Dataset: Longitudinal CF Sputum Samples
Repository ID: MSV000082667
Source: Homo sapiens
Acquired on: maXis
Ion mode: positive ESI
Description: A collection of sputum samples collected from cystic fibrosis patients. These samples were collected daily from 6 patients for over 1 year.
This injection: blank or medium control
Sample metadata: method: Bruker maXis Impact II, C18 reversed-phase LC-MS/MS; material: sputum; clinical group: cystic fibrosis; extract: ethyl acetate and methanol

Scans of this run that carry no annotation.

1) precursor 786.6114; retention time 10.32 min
Peak m/z;relative abundance
124.9999;0.04
184.0397;0.05
184.0733;1.00
185.0769;0.05
267.2735;0.02
339.2895;0.06
341.3054;0.03
603.5349;0.04
605.5536;0.38
606.5532;0.10
783.5944;0.03
784.6098;0.06
786.6009;0.14

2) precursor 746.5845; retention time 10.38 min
Peak m/z;relative abundance
125.0013;0.04
164.0074;0.04
171.1161;0.03
184.0732;1.00
185.0787;0.07
245.2549;0.04
265.2527;0.04
267.2673;0.04
308.2951;0.09
339.2900;0.03
361.2741;0.03
602.5143;0.08
603.5466;0.08
604.5282;0.03
605.5486;0.42
606.5616;0.21
607.5571;0.06
608.5781;0.04
703.4594;0.04
743.5766;0.04
744.5858;0.27
746.5764;0.17

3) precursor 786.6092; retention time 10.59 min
Peak m/z;relative abundance
124.9996;0.03
184.0733;1.00
185.0776;0.07
339.2901;0.06
341.3071;0.03
603.5347;0.04
605.5510;0.36
606.5532;0.07
784.5969;0.10
786.6048;0.19

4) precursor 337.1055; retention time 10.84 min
Peak m/z;relative abundance
95.0833;0.07
162.9031;0.08
165.1239;0.11
224.1178;0.05
256.9114;0.10
269.1073;0.08
295.3392;0.06
296.3228;0.08
298.9178;0.09
319.3160;0.14
335.2175;0.07
335.2719;0.08
337.1083;1.00

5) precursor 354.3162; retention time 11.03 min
Peak m/z;relative abundance
75.0237;0.12
78.0105;0.10
81.0650;0.10
89.0401;0.09
95.0152;0.19
98.0326;0.12
113.0816;0.14
117.0801;0.10
131.0774;0.09
132.0902;0.09
147.0820;0.10
149.0882;0.14
184.0703;0.12
285.2343;0.10
331.3026;0.69
332.3058;0.18
333.3044;0.12
336.3052;0.14
339.2217;0.10
343.2995;0.17
352.3648;0.14
354.3178;1.00

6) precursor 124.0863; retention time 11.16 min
Peak m/z;relative abundance
84.0593;0.03
107.0655;0.04
124.0863;1.00

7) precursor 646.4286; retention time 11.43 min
Peak m/z;relative abundance
99.0693;0.04
137.1321;0.04
235.1547;0.07
263.1452;0.05
264.2711;0.04
267.0874;0.04
280.1425;0.09
305.1746;0.04
339.2913;0.05
415.1636;0.04
473.4903;0.04
475.2894;0.05
476.1828;0.06
533.3269;0.05
535.2903;0.05
586.3626;0.04
586.4056;0.07
588.3711;0.05
588.4124;0.07
605.0337;0.05
630.5986;0.04
646.4312;1.00

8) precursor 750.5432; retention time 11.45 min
Peak m/z;relative abundance
79.0534;0.05
105.0693;0.06
133.1014;0.05
184.0728;1.00
185.0718;0.05
292.2977;0.05
361.2752;0.44
362.2744;0.10
387.2856;0.06
390.2774;0.09
392.2867;0.06
605.5562;0.17
606.5594;0.18
607.5547;0.08
609.5187;0.14
610.5245;0.08
611.5352;0.09
613.5562;0.10
746.5993;0.09
747.5751;0.14
748.6016;0.29
750.5496;0.51

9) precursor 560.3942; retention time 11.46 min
Peak m/z;relative abundance
81.0761;0.04
145.0932;0.03
171.9863;0.03
173.1046;0.03
177.0045;0.03
180.1389;0.04
231.9522;0.03
236.1219;0.04
252.1205;0.03
254.1311;0.07
254.1544;0.03
264.9858;0.03
296.3356;0.03
305.1703;0.05
309.3326;0.03
368.2871;0.03
388.2449;0.05
448.2643;0.04
500.3712;0.17
557.4342;0.05
558.3839;0.07
560.3890;1.00

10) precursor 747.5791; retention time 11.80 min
Peak m/z;relative abundance
124.9972;0.03
184.0733;1.00
185.0750;0.05
361.2720;0.03
603.5410;0.03
605.5490;0.15
606.5610;0.05
743.5751;0.02
744.5834;0.14
745.5889;0.07

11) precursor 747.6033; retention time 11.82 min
Peak m/z;relative abundance
124.9995;0.04
184.0728;1.00
185.0776;0.06
361.2757;0.04
603.5380;0.03
605.5493;0.13
606.5573;0.04
744.5876;0.21
745.5968;0.06
747.6049;0.16

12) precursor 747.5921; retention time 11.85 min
Peak m/z;relative abundance
125.0007;0.02
184.0731;1.00
185.0768;0.08
361.2690;0.04
603.5350;0.02
604.5369;0.02
605.5494;0.11
606.5519;0.06
611.5394;0.02
743.5836;0.03
744.5878;0.14
745.5904;0.04

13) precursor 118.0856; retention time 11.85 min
Peak m/z;relative abundance
100.0376;0.06
118.0864;1.00

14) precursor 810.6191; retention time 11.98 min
Peak m/z;relative abundance
124.9977;0.04
184.0734;1.00
185.0761;0.08
207.9981;0.05
337.2682;0.04
361.2739;0.03
474.3691;0.03
627.5461;0.02
669.6177;0.04
671.6325;0.03
806.6154;0.02
807.6024;0.04
808.6172;0.04
810.6241;0.18

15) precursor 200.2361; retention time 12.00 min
Peak m/z;relative abundance
132.9560;0.09
145.0806;0.09
162.1019;0.10
182.1661;0.11
200.2393;1.00

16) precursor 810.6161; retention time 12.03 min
Peak m/z;relative abundance
124.9997;0.03
184.0730;1.00
185.0711;0.03
207.9992;0.05
337.2743;0.07
339.2864;0.03
361.2763;0.02
474.3677;0.02
629.5518;0.03
669.6194;0.04
671.6328;0.03
806.5972;0.03
807.5817;0.03
807.6240;0.03
808.5867;0.03
810.6057;0.18

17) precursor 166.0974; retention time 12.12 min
Peak m/z;relative abundance
85.0479;0.15
120.0792;0.08
123.0823;0.12
124.0499;0.10
125.0693;0.10
125.0919;0.11
126.0782;0.09
136.0954;0.07
148.0879;0.15
166.0958;1.00

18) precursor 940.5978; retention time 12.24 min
Peak m/z;relative abundance
184.0780;0.02
219.1758;0.07
220.1723;0.03
301.1743;0.02
415.1762;0.03
472.2383;0.04
473.2419;0.03
527.3002;0.03
528.2997;0.03
529.3066;0.03
584.3655;0.02
620.2875;0.02
621.2921;0.02
661.4025;0.06
662.4127;0.04
752.4713;0.02
807.4938;0.02
936.6472;0.08
937.5807;0.03
937.6119;0.03
938.5745;0.02
940.6007;1.00

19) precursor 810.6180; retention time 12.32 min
Peak m/z;relative abundance
124.9992;0.03
184.0728;1.00
185.0793;0.04
207.9975;0.06
337.2766;0.04
339.2919;0.03
361.2692;0.03
474.3759;0.02
605.5479;0.03
627.5320;0.04
671.6327;0.03
806.6121;0.03
807.6132;0.05
808.6088;0.04
810.6138;0.11

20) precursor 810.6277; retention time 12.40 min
Peak m/z;relative abundance
124.9986;0.03
184.0735;1.00
185.0764;0.05
207.9991;0.05
337.2776;0.11
338.2720;0.02
339.2928;0.04
361.2739;0.05
474.3704;0.02
605.5481;0.05
627.5275;0.04
669.6163;0.02
671.6351;0.04
672.6363;0.02
806.6074;0.02
807.6082;0.05
808.6080;0.03

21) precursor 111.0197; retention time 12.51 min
Peak m/z;relative abundance
79.0002;0.16
88.0054;0.37
97.0104;0.35
97.0453;0.13
97.0630;0.11
106.0132;1.00
109.0213;0.29

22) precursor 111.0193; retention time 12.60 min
Peak m/z;relative abundance
87.0040;0.09
88.0056;0.19
89.0006;0.09
97.0082;1.00
98.0104;0.09
99.1117;0.08
101.0067;0.09
105.9950;0.09
106.0130;0.29
107.0112;0.23

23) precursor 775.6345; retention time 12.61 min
Peak m/z;relative abundance
124.9999;0.03
184.0728;1.00
185.0757;0.06
771.6103;0.06
772.6191;0.34
773.6261;0.16
775.6402;0.03

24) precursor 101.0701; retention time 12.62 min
Peak m/z;relative abundance
89.0010;0.16
98.0075;0.06
101.0704;1.00

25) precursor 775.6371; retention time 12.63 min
Peak m/z;relative abundance
124.9992;0.03
184.0729;1.00
185.0756;0.07
771.6145;0.04
772.6216;0.31
773.6254;0.14
775.6370;0.03

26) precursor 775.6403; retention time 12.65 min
Peak m/z;relative abundance
124.9992;0.04
184.0728;1.00
185.0758;0.09
385.2766;0.02
771.6105;0.06
772.6204;0.34
773.6245;0.16
775.6365;0.04

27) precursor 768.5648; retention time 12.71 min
Peak m/z;relative abundance
124.9982;0.04
184.0728;1.00
185.0753;0.03
627.5347;0.07
628.5429;0.02
768.5708;0.06

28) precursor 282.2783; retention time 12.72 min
Peak m/z;relative abundance
84.0840;0.09
95.0912;0.14
137.0689;0.09
168.1786;0.07
184.0881;0.08
198.1036;0.07
239.1472;0.07
240.2751;0.09
240.9984;0.05
241.1368;0.10
268.0738;0.05
277.9099;0.10
279.9061;0.08
282.2792;1.00

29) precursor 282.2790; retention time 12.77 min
Peak m/z;relative abundance
93.0378;0.08
111.1183;0.07
123.1171;0.07
127.1391;0.08
139.1507;0.10
190.8686;0.10
200.0818;0.07
241.2801;0.15
256.8930;0.05
266.1281;0.05
282.2758;1.00

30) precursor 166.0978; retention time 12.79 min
Peak m/z;relative abundance
83.0772;0.09
96.0779;0.08
107.0620;0.06
124.0781;0.24
125.0780;0.34
126.0633;0.08
126.9739;0.06
148.0862;0.09
166.0952;1.00
